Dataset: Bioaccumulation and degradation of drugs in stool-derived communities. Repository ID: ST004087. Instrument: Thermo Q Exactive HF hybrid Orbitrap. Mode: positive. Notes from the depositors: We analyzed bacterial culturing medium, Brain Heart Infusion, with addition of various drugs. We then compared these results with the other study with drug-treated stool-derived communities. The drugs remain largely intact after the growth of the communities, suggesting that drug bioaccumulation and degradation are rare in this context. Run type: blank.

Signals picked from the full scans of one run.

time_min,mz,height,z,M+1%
3.46,132.0961,1.1e5,-,-
3.46,213.1236,5.0e4,-,-
3.46,122.0813,4.6e4,-,-
3.46,103.0586,4.6e4,-,-
3.46,150.0267,4.6e4,-,-
3.46,142.9914,3.9e4,-,-
3.46,114.1279,2.9e4,-,-
3.47,214.0295,1.6e5,-,-
3.47,214.0704,1.5e5,-,-
3.47,314.9410,1.4e5,-,-
3.47,181.0972,6.5e4,-,-
3.47,184.0030,6.4e4,-,-
3.47,339.3452,6.2e4,-,-
3.47,209.1538,5.2e4,-,-
3.47,404.8167,4.8e4,-,-
3.47,235.1538,4.6e4,-,-
3.47,198.1333,4.5e4,-,-
3.48,214.1121,6.7e4,-,-
3.48,140.0706,5.1e4,-,-
3.48,213.2094,4.2e4,-,-
3.48,130.9665,4.1e4,-,-
3.48,134.0602,7.4e4,-,-
3.48,143.1069,4.6e4,-,-
3.48,168.1384,2.9e4,-,-
3.49,190.1225,3.6e4,-,-
3.49,148.0393,3.2e4,-,-
3.50,196.1205,7.8e4,-,-
3.50,366.9125,7.7e4,-,-
3.50,157.9740,5.3e4,-,-
3.50,245.1862,4.7e4,-,-
3.50,139.0500,4.6e4,-,-
3.50,235.1188,4.2e4,-,-
3.50,214.1438,1.4e5,-,-
3.50,132.0741,8.9e4,-,-
3.50,226.9751,4.9e4,-,-
3.50,141.0035,3.5e4,-,-
3.50,124.0588,3.1e4,-,-
3.51,153.0911,5.2e4,-,-
3.51,179.1431,4.3e4,-,-
3.52,86.0604,8.9e5,-,-
3.52,304.8924,1.4e5,-,-
3.52,122.0602,3.2e4,-,-
3.52,79.0344,3.1e4,-,-
3.52,293.1957,3.1e4,-,-
3.53,470.8117,7.3e4,-,-
3.53,471.7959,4.7e4,-,-
3.53,120.0907,4.6e4,-,-
3.53,228.1052,4.2e4,-,-
3.53,111.0806,4.0e4,-,-
3.53,304.9126,3.9e4,-,-
3.53,171.1017,3.8e4,-,-
3.53,204.1232,3.8e4,-,-
3.53,249.2061,3.3e4,-,-
3.53,132.0960,1.1e5,-,-
3.53,113.0599,4.1e4,-,-
3.53,207.1589,3.9e4,-,-
3.54,185.1285,3.8e4,-,-
3.54,212.1486,3.1e4,-,-
3.55,198.1767,2.1e5,-,-
3.55,91.0546,1.3e5,-,-
3.55,512.8222,1.3e5,-,-
3.55,132.0963,1.2e5,-,-
3.55,289.9804,4.2e4,-,-
3.55,127.0392,4.1e4,-,-
3.55,188.9785,3.9e4,-,-
3.55,175.1078,3.3e4,-,-
3.55,169.0860,3.2e4,-,-
3.55,214.1495,1.4e5,-,-
3.55,97.0651,6.5e4,-,-
3.55,132.0925,5.1e4,-,-
3.55,192.1018,4.0e4,-,-
3.55,140.0707,3.9e4,-,-
3.56,167.1066,5.4e4,-,-
3.56,229.1993,4.1e4,-,-
3.56,328.0116,4.0e4,-,-
3.56,404.8164,3.9e4,-,-
3.56,146.1176,3.1e4,-,-
3.57,196.1546,7.0e4,-,-
3.57,132.1115,5.0e4,-,-
3.57,242.2844,3.8e4,-,-
3.57,151.0617,3.5e4,-,-
3.57,119.0850,4.0e4,-,-
3.57,190.9793,3.9e4,-,-
3.58,86.0604,7.6e5,-,-
3.58,197.1675,6.8e4,-,-
3.58,163.1412,6.4e4,-,-
3.58,213.0774,6.1e4,-,-
3.58,536.1654,6.0e4,-,-
3.58,208.1909,5.0e4,-,-
3.58,251.8888,4.4e4,-,-
3.58,330.0087,4.3e4,-,-
3.58,221.1385,4.1e4,-,-
3.58,169.1224,3.9e4,-,-
3.58,85.0846,3.7e4,-,-
3.58,158.9489,2.9e4,-,-
3.59,142.9481,1.3e5,-,-
3.59,214.0705,1.3e5,-,-
3.59,453.7856,5.2e4,-,-
3.59,107.0606,4.3e4,-,-
3.59,327.8816,4.1e4,-,-
3.59,111.9686,3.8e4,-,-
3.59,196.1172,6.8e4,-,-
3.59,161.9696,4.0e4,-,-
3.59,182.9621,3.9e4,-,-
3.59,513.8207,3.7e4,-,-
3.59,198.2007,3.6e4,-,-
3.60,141.0912,4.9e4,-,-
3.60,142.9913,4.9e4,-,-
3.60,134.1088,4.0e4,-,-
3.60,330.1699,4.0e4,-,-
3.60,203.9711,3.3e4,-,-
3.60,151.1118,3.0e4,-,-
3.60,168.1384,3.0e4,-,-
3.61,196.1555,6.3e4,-,-
3.61,126.0915,4.6e4,-,-
3.62,538.5390,1.8e5,1,23
3.62,380.8868,2.7e4,-,-
3.62,682.4872,4.6e4,-,-
3.62,231.1093,4.3e4,-,-
3.62,188.1070,4.1e4,-,-
3.62,145.9545,3.9e4,-,-
3.63,86.0605,6.5e5,-,-
3.63,241.0020,4.6e4,-,-
3.63,104.0531,3.6e4,-,-
3.63,207.1593,3.2e4,-,-
3.64,160.0969,3.9e4,-,-
3.64,174.0550,3.1e4,-,-
3.64,102.1280,1.0e6,-,-
3.64,537.5357,4.3e5,-,-
3.64,663.4538,1.6e5,-,-
3.64,685.4354,6.7e4,-,-
3.64,513.8207,4.1e4,-,-
3.64,123.0999,3.3e4,-,-
3.64,98.0968,3.0e4,-,-
3.65,294.2065,4.5e4,-,-
3.65,154.1227,3.6e4,-,-
3.65,289.8895,2.9e4,-,-
3.66,494.8119,3.5e5,1,17
3.66,199.9175,3.4e4,-,-
3.66,199.1441,3.3e4,-,-
3.66,88.1125,7.9e5,-,-
3.66,680.4806,3.4e5,1,48
3.66,196.1592,1.5e5,-,-
3.66,69.0452,4.0e4,-,-
3.66,137.1073,3.8e4,-,-
3.66,224.9885,3.5e4,-,-
3.66,293.1958,3.4e4,-,-
3.67,198.1767,1.6e5,-,-
3.67,587.5482,6.8e4,-,-
3.67,119.0854,4.8e4,-,-
3.67,301.1411,4.3e4,-,-
3.67,708.5126,3.8e4,-,-
3.67,146.1177,2.7e4,-,-
3.68,124.0871,9.6e5,-,-
3.68,111.0205,3.5e4,-,-
3.68,133.0609,3.2e4,-,-
3.68,103.9560,3.0e4,-,-
3.69,565.5670,4.8e5,1,45
3.69,214.0299,1.3e5,-,-
3.69,233.0785,4.5e4,-,-
3.69,228.1341,3.1e4,-,-
3.69,271.2266,3.0e4,-,-
3.69,172.0968,3.3e4,-,-
3.69,254.9492,3.0e4,-,-
3.69,122.0603,2.9e4,-,-
3.70,61.0402,1.0e6,-,-
3.70,88.1125,7.5e5,-,-
3.70,198.1955,6.2e4,-,-
3.70,154.0864,3.9e4,-,-
3.70,179.1278,3.7e4,-,-
3.70,197.9801,3.1e4,-,-
3.70,186.9563,2.9e4,-,-
3.71,124.0871,1.0e6,-,-
3.71,154.9670,3.6e4,-,-
3.71,86.1115,3.5e4,-,-
3.71,232.1136,3.4e4,-,-
3.71,226.9750,2.7e4,-,-
3.72,77.0395,1.5e5,-,-
3.72,215.0163,3.7e4,-,-
3.72,144.0809,3.4e4,-,-
3.72,177.0547,3.3e4,-,-
3.73,159.1209,4.6e4,-,-
3.73,179.1430,2.9e4,-,-
3.74,86.0605,6.6e5,-,-
3.74,293.1960,4.9e4,-,-
3.75,196.1515,3.7e4,-,-
3.75,250.1778,2.9e4,-,-
3.75,88.1125,7.8e5,-,-
3.75,267.1719,3.4e4,-,-
3.76,139.0502,5.4e4,-,-
3.77,110.0715,3.5e4,-,-
